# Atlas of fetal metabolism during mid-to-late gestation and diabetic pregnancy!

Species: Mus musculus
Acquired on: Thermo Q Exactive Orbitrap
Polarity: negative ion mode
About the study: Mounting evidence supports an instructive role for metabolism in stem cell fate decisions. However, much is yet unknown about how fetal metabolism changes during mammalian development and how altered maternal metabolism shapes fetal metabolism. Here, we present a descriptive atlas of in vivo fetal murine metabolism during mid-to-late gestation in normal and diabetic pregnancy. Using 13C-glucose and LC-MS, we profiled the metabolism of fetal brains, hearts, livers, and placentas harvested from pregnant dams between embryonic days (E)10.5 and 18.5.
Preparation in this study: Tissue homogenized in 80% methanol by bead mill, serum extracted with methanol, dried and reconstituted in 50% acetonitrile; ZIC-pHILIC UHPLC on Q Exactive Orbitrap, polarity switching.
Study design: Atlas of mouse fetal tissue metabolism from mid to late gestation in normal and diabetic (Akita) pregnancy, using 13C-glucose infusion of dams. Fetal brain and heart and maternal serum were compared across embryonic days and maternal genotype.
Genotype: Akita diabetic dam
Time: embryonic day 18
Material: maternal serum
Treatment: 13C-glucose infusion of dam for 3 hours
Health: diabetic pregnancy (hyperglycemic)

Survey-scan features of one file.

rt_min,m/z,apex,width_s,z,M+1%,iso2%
10.80,169.0854,2.1e4,69,-,-,-
10.80,510.0029,1.7e4,16,-,-,-
10.86,192.0124,1.9e5,20,-,-,-
10.86,192.0479,1.9e5,13,-,-,-
10.86,214.0034,1.6e5,36,-,-,-
10.86,427.0079,1.3e5,20,-,-,-
10.86,191.0038,1.3e5,20,-,-,-
10.86,264.9508,1.1e5,40,1,26,-
10.86,422.0039,1.1e5,16,-,-,-
10.86,193.0512,1.1e5,13,-,-,-
10.86,191.0571,1.0e5,13,-,-,-
10.86,92.0329,9.7e4,354,-,-,-
10.86,162.9562,7.5e4,265,-,-,-
10.86,524.9863,7.3e4,20,-,-,-
10.86,428.0113,7.3e4,20,-,-,-
10.86,175.0233,7.1e4,13,-,-,-
10.86,407.0031,6.8e4,16,-,-,-
10.86,616.1132,6.0e4,16,1,50,-
10.86,330.9509,5.7e4,20,-,-,-
10.86,89.0137,5.2e4,16,-,-,-
10.86,184.9325,4.8e4,87,-,-,-
10.86,267.9609,4.7e4,30,-,-,-
10.86,312.9411,4.6e4,20,-,-,-
10.86,526.9480,4.6e4,16,1,39,-
10.86,250.9851,4.6e4,20,-,-,-
10.86,169.0104,4.3e4,30,-,-,-
10.86,408.0076,4.1e4,36,-,-,-
10.86,91.0295,4.0e4,355,-,-,-
10.86,205.1583,3.4e4,84,-,-,-
10.86,338.9867,3.4e4,19,-,-,-
10.86,430.0180,2.3e4,26,-,-,-
10.86,241.2160,2.2e4,283,-,-,-
10.86,122.0230,2.1e4,125,-,-,-
10.86,118.9025,1.8e4,368,-,-,-
10.91,213.0001,5.4e5,36,-,-,-
10.91,189.1234,1.2e5,19,-,-,-
10.91,215.0073,8.3e4,36,-,-,-
10.91,191.0845,7.6e4,26,-,-,-
10.91,228.9740,7.4e4,33,-,-,-
10.91,182.8988,7.3e4,43,-,-,-
10.91,216.0102,4.0e4,36,-,-,-
10.91,182.9284,3.6e4,36,-,-,-
10.91,103.0020,2.9e4,388,-,-,-
10.91,448.9897,2.5e4,23,-,-,-
10.91,182.9986,2.5e4,40,-,-,-
10.97,310.9770,2.1e5,40,1,28,15
10.97,234.9823,1.5e5,34,1,28,15
10.97,80.9636,4.6e4,397,-,-,-
10.97,424.0877,3.2e4,40,1,37,-
10.97,250.9561,2.8e4,44,-,-,-
10.97,348.9326,1.8e4,31,-,-,-
11.02,131.0809,4.3e5,17,1,8,-
11.02,332.9588,8.0e4,34,1,26,15
11.02,367.0714,2.3e4,17,-,-,-
11.02,184.9681,2.0e4,27,-,-,-
11.02,246.9904,1.7e4,17,-,-,-
11.08,251.0402,1.1e5,20,-,-,-
11.08,171.0735,6.9e4,17,-,-,-
11.08,273.0222,3.3e4,17,-,-,-
11.08,161.0917,1.8e4,17,-,-,-
11.08,370.9985,1.7e4,13,-,-,-
11.13,101.0592,3.8e5,560,-,-,-
11.13,354.9406,1.9e4,49,-,-,-
11.19,182.9885,1.1e5,69,-,-,-
11.19,182.8959,1.0e5,62,-,-,-
11.19,274.9750,3.4e4,52,1,25,-
11.25,187.1187,4.8e4,18,-,-,-
11.25,96.0075,3.7e4,395,-,-,-
11.37,94.9914,6.8e4,41,-,-,-
11.37,386.0318,5.2e4,18,-,-,-
11.37,190.9884,3.1e4,49,-,-,-
11.37,254.9119,2.1e4,79,-,-,-
11.42,159.1122,2.2e5,18,-,-,-
11.42,279.0714,1.4e5,18,-,-,-
11.42,199.1048,7.7e4,18,-,-,-
11.42,243.0949,5.6e4,18,-,-,-
11.42,301.0533,4.9e4,18,-,-,-
11.42,265.0771,4.3e4,18,-,-,-
11.42,305.0692,3.2e4,14,-,-,-
11.42,341.0453,2.1e4,18,-,-,-
11.42,399.0300,1.8e4,14,-,-,-
11.42,371.0406,1.7e4,14,-,-,-
11.48,174.9453,1.2e5,89,-,-,-
11.48,240.8694,6.8e4,21,-,-,-
11.48,238.8688,4.6e4,21,-,-,-
11.48,162.8917,4.3e4,25,-,-,-
11.48,237.8698,4.1e4,21,-,-,-
11.48,182.9803,3.7e4,25,-,-,-
11.48,234.8708,3.6e4,21,-,-,-
11.48,182.9467,3.6e4,35,-,-,-
11.48,156.8933,2.8e4,25,-,-,-
11.48,159.8923,2.8e4,25,-,-,-
11.48,236.8688,2.8e4,18,-,-,-
11.48,160.8909,2.7e4,25,-,-,-
11.48,239.8701,2.7e4,21,-,-,-
11.48,242.8714,2.5e4,21,-,-,-
11.48,164.8938,1.7e4,25,-,-,-
11.48,161.8924,1.7e4,21,-,-,-
11.48,276.8938,1.6e4,79,-,-,-
11.54,129.0176,1.5e5,14,-,-,-
11.54,248.0222,7.1e4,21,-,-,-
11.54,204.0318,2.3e4,18,-,-,-
11.60,134.9714,3.9e4,39,-,-,-
11.60,264.9071,2.9e4,39,-,-,-
11.60,214.9381,2.4e4,42,-,-,-
11.60,258.9023,1.7e4,32,-,-,-
11.60,134.9237,1.6e4,56,-,-,-
11.66,94.9913,8.4e4,18,-,-,-
11.66,196.9274,5.5e4,49,-,-,-
11.66,286.0118,3.9e4,49,-,-,-
11.66,180.9507,3.3e4,59,-,-,-
11.66,194.9388,3.2e4,46,-,-,-
11.66,236.9201,3.1e4,42,-,-,-
11.66,294.9028,2.5e4,39,-,-,-
11.66,272.0177,2.3e4,42,-,-,-
11.66,167.9425,1.7e4,42,-,-,-
11.66,400.8593,1.6e4,28,-,-,-
11.72,122.9659,2.5e5,56,-,-,-
11.72,188.9378,1.8e5,46,-,-,-
11.72,158.9424,1.4e5,46,-,-,-
11.72,118.9499,1.3e5,59,-,-,-
11.72,224.9144,9.9e4,42,-,-,-
11.72,206.0453,9.6e4,59,-,-,-
11.72,140.9765,9.5e4,53,-,-,-
11.72,228.9305,8.4e4,39,-,-,-
11.72,204.9117,7.9e4,43,-,-,-
11.72,136.9604,6.8e4,59,-,-,-
11.72,206.9484,6.1e4,42,-,-,-
11.72,328.9234,5.1e4,46,1,17,-
11.72,244.9045,3.4e4,32,-,-,-
11.72,290.0280,3.2e4,39,-,-,-
11.72,174.9162,2.8e4,49,-,-,-
11.72,254.9179,2.8e4,39,-,-,-
11.72,238.9092,2.7e4,46,-,-,-
11.72,260.8911,2.7e4,39,-,-,-
11.72,240.8885,2.6e4,42,-,-,-
11.72,162.9588,2.5e4,25,-,-,-
11.72,312.0097,2.5e4,39,-,-,-
11.72,307.9937,2.0e4,39,-,-,-
11.72,360.8860,1.9e4,18,-,-,-
11.72,260.9278,1.7e4,35,-,-,-
11.72,398.8709,1.7e4,21,-,-,-
11.72,220.8982,1.6e4,46,-,-,-
11.72,336.8674,1.6e4,32,-,-,-
11.78,100.9840,4.3e5,106,-,-,-
11.78,184.9661,1.1e5,63,-,-,-
11.78,298.9122,1.0e5,35,-,-,-
11.78,250.0354,8.0e4,92,-,-,-
11.78,231.9907,7.2e4,25,-,-,-
11.78,166.9558,6.6e4,59,-,-,-
11.78,250.9465,5.8e4,49,-,-,-
11.78,138.9398,5.3e4,56,-,-,-
11.78,320.8941,4.8e4,25,-,-,-
11.78,394.0761,3.3e4,21,-,-,-
11.78,314.8849,3.3e4,39,-,-,-
11.78,300.9014,2.3e4,28,-,-,-
11.78,485.1963,2.1e4,18,-,-,-
11.78,360.8674,2.0e4,28,-,-,-
11.78,94.9690,1.9e4,82,-,-,-
11.78,358.8777,1.7e4,39,-,-,-
11.84,182.9301,4.9e4,89,-,-,-
11.84,323.1444,4.9e4,21,-,-,-
11.84,178.9017,2.2e4,28,-,-,-
11.84,280.9016,2.1e4,32,-,-,-
11.84,297.9158,2.1e4,28,-,-,-
11.84,138.9088,1.9e4,31,-,-,-
11.89,287.0377,8.0e4,40,-,-,-
11.89,327.0301,3.2e4,14,-,-,-
11.89,357.0253,3.1e4,17,-,-,-
11.89,303.0115,1.9e4,33,-,-,-
11.95,153.0652,6.0e4,27,-,-,-
11.95,272.8820,3.5e4,43,-,-,-
11.95,455.1251,3.3e4,30,-,-,-
11.95,196.8931,2.7e4,34,-,-,-
11.95,381.0871,2.5e4,26,-,-,-
11.95,192.9100,2.2e4,33,-,-,-
11.95,230.0747,1.7e4,23,-,-,-
12.01,194.9043,3.9e5,40,-,-,-
12.01,182.9371,1.1e5,20,-,-,-
12.01,117.9270,9.1e4,37,-,-,-
12.01,308.0560,8.4e4,89,-,-,-
12.01,246.9905,7.9e4,20,-,-,-
12.01,385.0144,7.2e4,27,-,-,-
12.01,343.0326,5.6e4,26,-,-,-
12.01,195.9042,5.2e4,46,-,-,-
12.01,145.0746,5.0e4,20,-,-,-
12.01,190.9910,3.9e4,20,-,-,-
12.01,321.0584,3.7e4,26,-,-,-
12.01,293.1747,3.7e4,364,-,-,-
12.01,184.9337,3.2e4,55,-,-,-
12.01,285.0148,2.9e4,23,-,-,-
12.01,252.9230,2.9e4,75,-,-,-
12.01,457.0178,2.7e4,26,-,-,-
12.01,118.9253,2.5e4,30,-,-,-
12.01,381.2012,2.4e4,172,-,-,-
12.01,209.0286,2.2e4,85,-,-,-
12.01,305.0612,2.1e4,35,-,-,-
12.01,145.0603,2.0e4,33,-,-,-
12.01,113.0227,2.0e4,378,-,-,-
12.01,596.0499,1.8e4,23,-,-,-
12.01,251.9615,1.8e4,35,-,-,-
12.01,374.1323,1.7e4,33,-,-,-
12.01,644.2293,1.7e4,17,-,-,-
12.01,359.1054,1.7e4,23,-,-,-
12.01,335.0454,1.7e4,79,-,-,-
12.01,511.1180,1.7e4,17,-,-,-
12.01,316.8882,1.7e4,88,-,-,-
12.01,400.9878,1.6e4,13,-,-,-
12.01,196.9017,1.6e4,64,-,-,-
12.06,229.0791,4.4e5,23,1,7,-
12.06,237.1231,4.3e5,374,1,13,-
12.06,169.0966,3.7e5,26,1,9,-
12.06,291.2025,3.7e5,17,1,12,-
12.06,353.1765,3.1e5,20,1,13,-
12.06,433.1425,2.8e5,20,1,12,-
12.06,481.2707,2.1e5,17,1,21,-
12.06,243.0738,1.9e5,23,-,-,-
12.06,397.1660,1.4e5,17,-,-,-
12.06,329.1581,1.3e5,17,-,-,-
12.06,419.1481,1.2e5,23,1,16,-
12.06,216.9269,1.0e5,79,-,-,-
12.06,245.0532,7.1e4,23,-,-,-
12.06,170.9953,6.9e4,36,-,-,-
12.06,115.9190,6.6e4,23,-,-,-
12.06,521.2627,5.9e4,17,-,-,-
12.06,278.9193,5.6e4,47,-,-,-
12.06,320.0613,5.5e4,26,-,-,-
12.06,476.1427,4.9e4,23,-,-,-
12.06,306.0751,4.9e4,46,-,-,-
12.06,413.1389,4.9e4,23,-,-,-
12.06,154.0602,4.8e4,23,-,-,-
12.06,165.0627,4.7e4,23,-,-,-
12.06,369.1505,4.6e4,20,-,-,-
12.06,245.0222,4.4e4,23,-,-,-
12.06,114.9324,4.1e4,33,-,-,-
12.06,285.0918,3.9e4,17,-,-,-
12.06,181.0575,3.4e4,23,-,-,-
12.06,545.2468,3.2e4,17,-,-,-
12.06,587.2342,3.2e4,20,-,-,-
12.06,143.0809,3.1e4,20,-,-,-
12.06,344.0618,3.0e4,23,-,-,-
12.06,649.3578,3.0e4,13,-,-,-
12.06,615.0925,2.9e4,23,-,-,-
12.06,524.2708,2.6e4,13,-,-,-
12.06,325.1603,2.5e4,20,-,-,-
12.06,617.2025,2.3e4,13,-,-,-
12.06,553.1004,2.3e4,23,-,-,-
12.06,198.9160,2.3e4,76,-,-,-
12.06,417.1528,2.3e4,23,-,-,-
12.06,574.0679,2.3e4,26,-,-,-
12.06,338.8852,2.1e4,61,-,-,-
12.06,428.9947,2.1e4,23,-,-,-
12.06,546.2518,2.0e4,13,-,-,-
12.06,100.9319,2.0e4,17,-,-,-
12.06,329.0366,1.9e4,17,-,-,-
12.06,156.0651,1.8e4,315,-,-,-
12.06,201.0320,1.8e4,17,-,-,-
12.06,475.1332,1.8e4,23,-,-,-
12.06,184.0596,1.7e4,126,-,-,-
12.06,170.0807,1.6e4,319,-,-,-
12.06,226.1071,1.6e4,113,-,-,-
12.12,145.1160,4.0e5,17,-,-,-
12.12,145.0905,3.0e5,17,-,-,-
12.12,145.0496,2.4e5,20,-,-,-
12.12,146.0937,2.4e5,17,-,-,-
12.12,145.0762,2.3e5,16,-,-,-
12.12,241.0848,1.9e5,26,-,-,-
12.12,251.0613,1.7e5,30,1,9,-
12.12,345.0581,1.3e5,20,-,-,-
12.12,356.1844,1.2e5,23,1,12,-
12.12,182.9906,1.1e5,47,-,-,-
12.12,145.0839,9.2e4,13,-,-,-
12.12,145.1043,9.1e4,17,-,-,-
12.12,145.0721,9.1e4,13,-,-,-
12.12,334.1403,8.8e4,26,1,14,-
12.12,281.0297,8.7e4,23,-,-,-
12.12,423.0354,8.3e4,20,-,-,-
12.12,351.1812,7.9e4,23,-,-,-
12.12,479.2754,6.9e4,17,-,-,-
12.12,449.1166,6.2e4,23,-,-,-
12.12,145.1076,6.1e4,13,-,-,-
12.12,145.1059,5.7e4,13,-,-,-
12.12,591.1217,5.4e4,17,-,-,-
12.12,497.2444,5.4e4,17,-,-,-
12.12,601.2294,5.0e4,20,-,-,-
12.12,267.0353,4.9e4,33,-,-,-
12.12,199.0683,4.9e4,23,-,-,-
12.12,447.0060,4.6e4,26,-,-,-
12.12,327.0479,4.3e4,20,-,-,-
12.12,120.0108,4.2e4,33,-,-,-
12.12,201.0631,4.1e4,23,-,-,-
12.12,425.0230,3.6e4,23,-,-,-
12.12,191.0090,3.2e4,33,-,-,-
12.12,445.0168,3.1e4,30,-,-,-
12.12,265.0470,2.9e4,20,-,-,-
12.12,188.0915,2.9e4,23,-,-,-
12.12,524.9828,2.9e4,30,-,-,-
12.12,513.1446,2.9e4,17,-,-,-
12.12,238.1072,2.7e4,346,-,-,-
12.12,504.9837,2.7e4,23,-,-,-
12.12,203.0555,2.5e4,17,-,-,-
12.12,142.0492,2.3e4,388,-,-,-
12.12,367.0401,2.2e4,30,-,-,-
12.12,422.0388,2.1e4,17,-,-,-
12.12,135.9434,2.0e4,308,-,-,-
12.12,270.0067,1.9e4,16,-,-,-
12.12,171.0761,1.9e4,298,-,-,-
12.12,200.0017,1.8e4,322,-,-,-
12.12,502.2266,1.8e4,13,-,-,-
12.12,426.0100,1.8e4,23,-,-,-
12.12,141.0654,1.7e4,23,-,-,-
12.12,159.0648,1.6e4,329,-,-,-
12.12,331.1802,1.6e4,17,-,-,-
12.18,145.1418,1.9e5,16,-,-,-
12.18,269.0719,1.2e5,26,-,-,-
12.18,183.0264,8.6e4,27,-,-,-
12.18,427.0064,6.5e4,30,-,-,-
12.18,145.1201,5.2e4,23,-,-,-
12.18,138.9859,4.9e4,123,-,-,-
12.18,118.0493,4.7e4,33,-,-,-
12.18,349.0295,3.3e4,30,-,-,-
12.18,356.8964,3.3e4,71,-,-,-
12.18,435.1218,3.3e4,26,-,-,-
12.18,397.0387,2.4e4,26,-,-,-
12.18,172.1078,2.3e4,16,-,-,-
12.18,377.1604,2.3e4,20,-,-,-
12.18,351.0185,2.0e4,26,-,-,-
12.18,307.0734,1.8e4,20,-,-,-
12.18,595.0925,1.8e4,20,-,-,-
12.18,535.1261,1.6e4,20,-,-,-
12.23,291.0539,8.9e4,33,-,-,-
12.23,223.0866,5.6e4,36,-,-,-
12.23,186.1120,2.3e4,338,-,-,-
12.23,307.0277,2.2e4,33,-,-,-
12.23,301.0639,2.0e4,33,-,-,-
12.28,466.9987,2.4e4,19,-,-,-
12.28,389.0219,2.4e4,30,-,-,-
12.28,191.0448,2.3e4,26,-,-,-
12.28,379.0409,1.8e4,16,-,-,-
12.33,200.9406,2.7e4,284,-,-,-
12.33,260.9088,2.1e4,64,-,-,-
12.33,327.0301,1.9e4,13,-,-,-
12.39,320.8940,3.5e4,16,-,-,-
12.45,363.1722,2.2e4,20,-,-,-
12.50,341.1901,1.0e5,20,1,16,-
12.50,475.0117,1.6e4,24,-,-,-
12.55,182.9871,9.0e4,24,-,-,-
12.55,173.1644,7.3e4,21,-,-,-
12.55,451.0412,5.4e4,30,1,26,-
12.55,315.0438,4.8e4,30,-,-,-
12.55,184.9848,2.6e4,50,-,-,-
12.55,251.0516,2.6e4,27,-,-,-
12.55,395.0458,2.4e4,30,-,-,-
12.55,224.0814,2.4e4,332,-,-,-
12.55,629.1232,1.7e4,17,-,-,-
12.61,521.3250,4.7e5,17,1,31,9
12.61,271.0802,2.0e5,27,1,8,-
12.61,391.1783,1.6e5,21,1,19,-
12.61,235.0775,1.6e5,30,1,10,-
12.61,543.3069,1.3e5,17,1,29,-
12.61,384.1905,1.2e5,24,1,19,-
12.61,257.0856,1.2e5,24,1,10,-
12.61,182.9352,1.1e5,57,-,-,-
12.61,445.1910,1.1e5,21,1,15,-
12.61,695.4363,9.4e4,17,1,42,-
12.61,373.0641,9.4e4,24,1,15,-
12.61,182.9550,8.8e4,157,-,-,-
12.61,156.0762,8.4e4,21,-,-,-
12.61,565.2889,8.2e4,17,1,25,-
12.61,211.0587,7.5e4,30,-,-,-
12.61,467.1728,6.5e4,21,-,-,-
12.61,385.1703,6.2e4,21,-,-,-
12.61,362.1463,5.0e4,30,-,-,-
12.61,619.3019,4.3e4,17,-,-,-
12.61,717.4185,3.9e4,14,-,-,-
12.61,558.3013,3.9e4,17,-,-,-
12.61,176.1131,3.9e4,24,-,-,-
12.61,475.1599,3.7e4,24,-,-,-
12.61,583.3255,3.2e4,14,-,-,-
12.61,489.1546,3.0e4,24,1,36,-
12.61,407.1519,2.9e4,17,-,-,-
12.61,184.9519,2.8e4,119,-,-,-
12.61,580.2828,2.8e4,17,-,-,-
12.61,407.0469,2.5e4,27,-,-,-
12.61,372.0677,2.1e4,24,-,-,-
12.61,547.1750,2.0e4,17,-,-,-
12.61,569.1567,1.8e4,17,-,-,-
12.61,309.0358,1.7e4,24,-,-,-
12.61,529.1642,1.6e4,17,-,-,-
12.67,293.0620,1.5e5,30,1,10,-
12.67,174.1004,1.4e5,24,-,-,-
12.67,178.0582,1.2e5,24,-,-,-
12.67,279.0674,1.1e5,30,1,11,-
12.67,173.0423,8.4e4,17,-,-,-
12.67,173.1281,7.6e4,24,-,-,-
12.67,173.1615,6.5e4,24,-,-,-
12.67,173.1106,5.9e4,24,-,-,-
12.67,355.0538,5.2e4,27,-,-,-
12.67,251.0929,4.5e4,24,-,-,-
12.67,173.1091,3.4e4,30,-,-,-
